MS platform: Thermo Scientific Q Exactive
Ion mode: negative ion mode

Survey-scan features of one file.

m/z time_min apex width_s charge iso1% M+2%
301.237 2.35 4.1e5 3 - - -
288.610 2.35 3.8e5 3 2 45 -
537.488 2.35 3.1e5 4 1 43 -
199.097 2.35 1.9e5 5 - - -
316.921 2.35 1.3e5 11 - - -
309.171 2.35 1.3e5 4 - - -
452.154 2.35 1.3e5 2 - - -
457.332 2.35 1.2e5 2 - - -
115.076 2.35 8.2e5 2 1 5 -
351.221 2.35 7.1e5 4 1 21 -
283.115 2.35 5.7e5 4 - - -
231.943 2.35 2.4e5 12 - - -
115.007 2.35 2.0e5 74 - - -
370.169 2.35 1.3e5 3 - - -
112.972 2.35 1.2e5 7 - - -
339.215 2.35 1.1e5 3 - - -
263.130 2.35 1.1e5 2 - - -
267.232 2.36 7.9e5 4 - - -
515.304 2.36 5.1e5 5 - - -
187.097 2.36 2.7e5 4 - - -
92.025 2.36 2.6e5 2 - - -
143.071 2.36 2.4e5 14 - - -
339.927 2.36 2.2e5 10 - - -
275.201 2.36 2.1e5 5 - - -
337.236 2.36 2.0e5 5 - - -
239.201 2.36 1.9e5 11 - - -
91.030 2.36 1.8e5 2 - - -
265.217 2.36 1.7e5 3 - - -
335.151 2.36 1.6e5 3 - - -
328.664 2.36 1.6e5 6 - - -
569.278 2.36 1.5e5 4 - - -
204.981 2.36 1.3e5 2 - - -
366.210 2.36 1.2e5 4 - - -
915.597 2.36 1.2e5 7 - - -
251.201 2.36 4.3e5 5 - - -
451.151 2.36 3.2e5 6 - - -
510.129 2.36 2.7e5 4 - - -
161.913 2.36 2.0e5 12 - - -
286.184 2.36 1.9e5 5 - - -
357.150 2.36 1.7e5 4 - - -
